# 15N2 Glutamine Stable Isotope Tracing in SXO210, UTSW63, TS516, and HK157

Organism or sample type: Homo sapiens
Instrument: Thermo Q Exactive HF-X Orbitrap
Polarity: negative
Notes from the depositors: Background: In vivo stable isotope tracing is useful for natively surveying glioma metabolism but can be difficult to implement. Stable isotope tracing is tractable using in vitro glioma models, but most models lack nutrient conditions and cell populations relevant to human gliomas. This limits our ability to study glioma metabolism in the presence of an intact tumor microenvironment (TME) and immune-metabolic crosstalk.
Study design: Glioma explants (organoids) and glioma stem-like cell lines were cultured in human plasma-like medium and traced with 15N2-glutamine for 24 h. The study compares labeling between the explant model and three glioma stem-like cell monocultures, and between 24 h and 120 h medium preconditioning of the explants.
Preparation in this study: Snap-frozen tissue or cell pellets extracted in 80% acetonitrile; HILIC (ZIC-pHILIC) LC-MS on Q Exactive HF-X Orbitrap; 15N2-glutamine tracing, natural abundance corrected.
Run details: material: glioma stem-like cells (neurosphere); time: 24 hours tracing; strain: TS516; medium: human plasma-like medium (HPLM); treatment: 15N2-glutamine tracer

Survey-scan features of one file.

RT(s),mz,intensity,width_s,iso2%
65,336.327,1.0e6,5,-
65,233.154,2.4e5,10,-
66,269.248,9.5e5,14,-
66,213.018,9.1e5,6,-
66,818.592,8.4e5,11,-
66,269.212,7.6e5,13,-
66,319.231,7.4e5,11,-
66,220.083,7.4e5,11,-
66,473.282,7.2e5,6,-
66,369.980,7.2e5,6,-
66,790.561,6.6e5,18,-
66,307.195,6.6e5,7,-
66,786.529,6.2e5,13,-
66,374.244,6.0e5,6,-
66,742.539,6.0e5,17,-
66,435.957,5.7e5,6,-
66,319.195,5.6e5,7,-
66,716.524,4.7e5,14,-
66,209.085,4.7e5,5,-
66,305.248,4.7e5,11,-
66,835.535,4.7e5,11,-
66,226.181,4.2e5,6,-
66,883.534,3.8e5,11,-
66,239.201,3.5e5,9,-
66,816.576,3.4e5,13,-
66,309.174,3.4e5,5,-
66,321.210,3.1e5,11,-
66,303.233,3.1e5,11,-
66,744.555,3.1e5,13,-
66,251.201,3.0e5,13,-
66,279.163,3.0e5,8,-
66,218.986,2.9e5,5,-
66,307.264,2.8e5,14,-
66,223.028,2.8e5,7,-
66,305.142,2.7e5,9,-
66,367.358,2.7e5,13,-
66,752.560,2.6e5,11,-
66,239.060,2.5e5,8,-
66,267.233,2.5e5,13,-
66,309.153,2.5e5,9,-
66,295.137,2.5e5,5,-
66,249.153,2.4e5,6,-
66,261.036,2.4e5,173,-
66,748.528,2.4e5,5,-
66,333.210,2.3e5,5,-
66,768.555,2.3e5,3,-
66,301.166,2.3e5,7,-
66,319.158,2.3e5,8,-
66,766.539,2.1e5,14,-
66,724.528,2.0e5,13,-
66,299.201,2.0e5,9,-
66,267.118,1.9e5,5,-
66,309.280,1.9e5,14,-
66,183.012,1.8e5,10,-
66,421.226,1.8e5,5,-
66,350.306,1.7e5,9,-
66,169.031,1.7e5,6,-
66,70.817,1.7e5,13,-
66,341.985,1.7e5,5,-
66,157.999,1.6e5,16,-
66,186.113,1.6e5,13,-
66,85.029,1.6e5,39,-
66,764.524,1.6e5,14,-
66,353.200,1.5e5,6,-
66,337.184,1.4e5,5,-
66,395.389,1.2e5,13,-
66,689.496,1.2e5,7,-
66,79.957,1.1e5,15,-
66,196.984,1.1e5,10,-
66,187.097,1.0e5,21,-
66,77.636,8.3e4,8,-
66,77.591,6.9e4,7,-
67,861.550,7.0e5,11,23
67,321.174,6.0e5,13,-
67,760.513,5.0e5,17,-
67,236.096,4.9e5,7,-
67,299.259,4.7e5,16,-
67,859.534,4.1e5,13,-
67,700.529,4.0e5,18,-
67,833.519,3.6e5,11,-
67,248.973,3.3e5,11,-
67,814.562,3.2e5,5,-
67,812.545,2.9e5,17,-
67,844.607,2.8e5,11,-
67,714.508,2.8e5,14,-
67,224.858,2.7e5,10,-
67,840.576,2.7e5,16,-
67,256.240,2.6e5,8,-
67,323.168,2.6e5,7,-
67,269.131,2.4e5,8,-
67,740.523,2.1e5,14,-
67,317.250,2.0e5,14,-
67,211.134,1.9e5,10,-
67,722.513,1.9e5,14,-
67,333.174,1.5e5,6,-
67,335.226,1.3e5,6,-
67,239.129,1.2e5,6,-
67,727.548,1.2e5,10,-
67,728.560,1.1e5,7,-
67,301.217,1.0e5,15,-
67,70.817,8.9e4,19,-
67,195.139,8.8e4,13,-
67,99.008,7.8e4,13,-
67,145.050,6.4e4,22,-
67,223.170,6.4e4,9,-
69,255.256,1.7e5,14,-
69,96.960,1.7e5,19,-
69,672.497,1.3e5,15,-
69,283.228,1.0e5,10,-
69,807.503,9.9e4,10,-
69,412.343,8.9e4,14,-
69,185.118,8.0e4,11,-
70,255.159,8.8e5,11,-
70,276.069,1.8e5,7,-
70,241.181,1.8e5,15,-
70,327.190,1.6e5,8,-
70,688.492,1.3e5,17,-
70,314.168,1.3e5,11,-
70,300.075,1.1e5,7,-
70,227.265,7.2e4,11,-
71,255.226,6.1e5,10,-
71,335.190,2.6e5,11,-
71,239.095,2.2e5,7,-
71,107.956,1.9e5,5,-
71,165.041,1.7e5,13,-
71,765.547,1.3e5,13,-
71,749.532,8.4e4,23,-
71,204.088,8.2e4,9,-
71,224.034,7.3e4,7,-
72,213.186,8.0e5,13,-
72,283.351,5.4e5,14,-
72,251.141,4.3e5,8,-
72,197.154,3.9e5,13,-
72,221.131,2.9e5,11,-
72,509.288,2.6e5,14,-
72,224.859,2.6e5,13,-
72,351.220,2.1e5,18,-
72,717.527,2.1e5,17,-
72,237.080,1.9e5,7,-
72,255.245,1.9e5,16,-
72,155.071,1.8e5,9,-
72,255.197,1.7e5,14,-
72,168.949,1.5e5,7,-
72,270.215,1.4e5,11,-
72,164.994,1.4e5,13,-
72,311.270,1.2e5,13,-
72,80.965,1.1e5,11,-
72,792.575,1.0e5,25,-
72,323.189,8.1e4,17,-
72,765.528,7.1e4,11,-
72,236.105,6.6e4,10,-
72,281.241,6.1e4,10,-
72,258.242,6.0e4,10,-
72,126.031,5.1e4,19,-
72,129.019,5.1e4,17,-
73,118.992,7.1e5,6,-
73,761.581,4.5e5,24,-
73,307.158,2.9e5,19,-
73,255.212,2.0e5,15,-
73,269.139,1.4e5,13,-
73,698.513,1.2e5,10,-
73,86.025,1.1e5,26,-
73,299.026,8.7e4,11,-
73,864.569,8.4e4,6,-
74,185.154,9.9e5,10,-
74,245.935,6.3e5,7,-
74,271.228,5.0e5,16,-
74,283.177,4.7e5,7,-
74,283.256,4.4e5,14,-
74,168.031,2.3e5,40,-
74,228.018,2.1e5,7,-
74,124.974,1.9e5,7,-
74,215.165,1.7e5,11,-
74,463.265,1.5e5,15,-
74,337.236,1.3e5,17,-
74,117.019,1.3e5,40,-
74,469.364,1.1e5,30,-
74,252.016,9.8e4,37,-
74,283.191,9.6e4,8,-
74,196.026,7.8e4,32,-
74,843.595,7.4e4,10,-
74,126.019,6.2e4,29,-
74,129.030,6.2e4,7,-
75,118.004,4.5e5,172,-
75,165.979,3.3e5,7,-
75,421.942,1.6e5,7,-
75,227.165,1.4e5,11,-
75,167.994,1.3e5,39,-
75,225.149,1.1e5,18,-
75,111.009,1.0e5,21,-
75,195.014,1.0e5,40,-
75,283.291,9.6e4,16,-
75,263.047,9.4e4,7,-
75,183.139,9.3e4,9,-
75,201.149,9.0e4,7,-
75,113.061,8.7e4,22,-
75,243.196,8.4e4,22,-
75,846.623,8.0e4,11,-
75,337.205,7.9e4,21,-
75,725.532,6.3e4,17,-
75,283.049,5.9e4,11,-
77,244.137,3.1e5,11,-
77,75.009,1.4e5,70,-
77,102.019,1.1e5,25,-
77,315.254,1.1e5,25,-
77,169.123,8.4e4,15,-
78,170.028,6.1e5,8,-
78,213.149,2.8e5,11,-
78,89.024,2.3e5,40,-
78,130.992,1.8e5,9,-
78,93.009,1.3e5,33,-
78,181.035,1.2e5,40,-
78,225.080,1.1e5,8,-
78,194.988,8.9e4,6,-
78,255.209,8.5e4,13,-
78,251.059,7.7e4,13,-
78,184.963,5.7e4,25,-
79,179.021,7.4e5,173,-
79,115.040,2.0e5,39,-
79,157.087,1.8e5,10,-
79,348.275,1.1e5,25,-
79,135.045,8.7e4,7,-
79,283.279,8.2e4,9,-
79,135.985,8.0e4,39,-
79,285.207,7.5e4,25,-
79,73.018,6.9e4,16,-
79,397.351,5.4e4,13,-
79,793.578,4.8e4,13,-
79,689.496,4.4e4,11,-
80,121.031,5.2e5,24,-
80,236.078,3.3e5,9,-
80,209.154,1.8e5,16,-
80,253.144,1.7e5,17,-
80,166.016,1.0e5,38,-
80,616.471,7.8e4,15,-
80,365.267,7.6e4,15,-
81,197.040,1.5e5,8,-
81,845.610,1.1e5,21,-
81,168.993,8.7e4,14,-
81,381.028,8.3e4,11,-
81,384.986,7.5e4,19,-
81,188.010,6.9e4,30,-
81,165.007,6.7e4,23,-
81,789.613,5.7e4,8,-
82,151.040,1.8e5,8,-
82,351.038,1.1e5,27,-
82,185.014,7.3e4,10,-
82,142.051,6.0e4,8,-
82,154.087,5.2e4,18,-
82,169.087,4.7e4,23,-
83,232.037,3.3e5,188,-
83,112.985,2.8e5,40,-
83,87.020,1.0e5,34,-
83,212.078,9.2e4,19,-
83,136.044,7.1e4,31,-
83,185.082,6.2e4,22,-
83,778.576,4.6e4,11,-
85,249.032,2.4e5,9,-
85,146.024,2.1e5,10,-
85,110.007,1.2e5,19,-
85,210.005,7.3e4,23,-
86,137.018,2.6e5,195,-
86,124.974,2.1e5,6,-
86,137.027,1.8e5,7,-
86,283.176,1.8e5,15,-
86,168.949,1.2e5,10,-
86,127.003,1.2e5,25,-
86,199.134,1.1e5,16,-
86,173.515,6.4e4,10,-
86,162.019,5.0e4,7,-
86,349.022,4.5e4,11,-
87,209.095,4.9e5,9,-
87,96.977,2.5e5,14,-
87,155.107,1.6e5,13,-
87,173.118,1.5e5,11,-
87,116.035,1.1e5,39,-
87,379.216,9.3e4,23,-
87,109.025,5.7e4,17,-
87,139.015,5.7e4,14,-
87,206.011,5.3e4,19,-
87,206.163,5.0e4,7,-
88,138.019,4.0e5,8,-
88,258.029,1.9e5,11,-
88,153.020,1.5e5,60,-
88,218.010,1.3e5,33,-
88,150.002,9.2e4,7,-
88,129.030,8.2e4,22,-
88,727.548,7.9e4,14,-
88,167.038,7.4e4,7,-
88,157.050,5.9e4,15,-
88,194.020,5.4e4,13,-
88,261.029,4.3e4,15,-
89,96.009,8.7e4,23,-
89,327.191,5.8e4,7,-
90,221.082,2.8e5,9,-
90,100.004,2.3e5,40,-
90,78.967,5.1e4,8,-
91,213.024,7.2e5,29,-
91,96.970,1.9e5,40,-
91,224.034,1.0e5,27,-
91,185.014,6.8e4,11,-
91,225.024,5.8e4,19,-
91,201.113,5.0e4,11,-
91,157.006,5.0e4,7,-
93,197.010,3.9e5,57,-
93,186.997,2.8e5,175,-
93,160.015,2.2e5,50,-
93,185.118,1.8e5,18,-
93,145.999,1.7e5,40,-
93,121.999,1.4e5,34,-
93,357.222,1.0e5,22,-
93,554.346,9.4e4,26,-
93,138.941,5.8e4,15,-
93,176.994,5.7e4,14,-
93,87.047,5.6e4,10,-
93,230.045,5.4e4,13,-
93,135.031,5.3e4,10,-
93,215.021,4.5e4,10,-
93,185.947,4.5e4,22,-
94,169.015,2.5e5,45,-
94,139.938,1.5e5,21,-
94,227.129,1.5e5,9,-
94,148.015,1.4e5,39,-
94,211.965,9.3e4,19,-
94,146.966,7.8e4,15,-
94,384.833,7.8e4,17,-
94,85.999,7.7e4,31,-
94,237.124,6.7e4,19,-
94,177.092,6.3e4,8,-
94,96.985,6.2e4,10,-
94,159.031,6.0e4,22,-
94,108.983,5.3e4,16,-
94,167.009,5.2e4,18,-
94,751.548,4.5e4,6,-
94,160.999,4.4e4,19,-
95,194.010,9.5e5,179,-
95,149.994,2.9e5,40,-
95,143.071,2.4e5,8,-
95,464.314,1.3e5,16,-
95,213.044,7.4e4,9,-
95,282.207,6.4e4,13,-
95,225.008,4.7e4,8,-
95,140.986,4.5e4,14,-
96,121.031,5.2e5,16,-
96,450.359,7.6e4,9,-
96,171.066,6.7e4,22,-
96,210.914,6.2e4,11,-
97,137.940,9.5e5,55,-
97,187.134,2.4e5,14,-
97,121.004,1.9e5,166,-
97,321.220,1.4e5,29,-
97,329.233,1.3e5,16,-
97,241.039,1.1e5,21,-
97,125.996,1.0e5,34,-
97,109.942,8.8e4,16,-
97,127.003,8.7e4,14,-
97,385.112,8.3e4,24,-
97,141.092,7.3e4,14,-
97,198.023,7.3e4,5,-
97,215.165,6.7e4,9,-
97,481.313,6.2e4,11,-
97,299.026,6.1e4,21,-
97,212.015,6.0e4,6,-
97,237.044,5.8e4,15,-
97,186.041,5.8e4,22,-
97,223.031,5.2e4,11,-
97,462.257,5.1e4,9,-
97,202.037,4.8e4,18,-
98,96.977,2.7e5,46,-
98,342.228,1.5e5,13,-
98,138.987,1.3e5,15,-
98,159.102,1.1e5,8,-
98,212.079,1.1e5,25,-
98,229.936,1.0e5,9,-
98,225.080,7.4e4,11,-
98,321.027,5.2e4,13,-
98,109.025,5.0e4,13,-
98,203.021,4.9e4,11,-
98,164.049,4.4e4,18,-
99,72.993,7.2e5,37,-
99,120.035,1.4e5,45,-
99,132.923,1.0e5,21,-
99,156.998,9.8e4,23,-
99,134.996,6.7e4,18,-
99,231.931,5.2e4,7,-
99,182.988,4.6e4,14,-
101,117.034,1.4e5,8,-
101,192.957,1.2e5,13,-
101,74.007,8.9e4,6,-
101,463.766,8.8e4,21,-
101,143.035,6.8e4,25,-
101,222.975,5.3e4,23,-
102,98.930,7.6e5,6,-
102,195.079,5.5e5,7,-
102,148.999,3.1e5,176,-
102,133.004,1.6e5,46,-
102,182.521,9.8e4,8,-
102,171.060,9.5e4,6,-
102,208.065,9.0e4,24,-
102,142.020,7.5e4,22,-
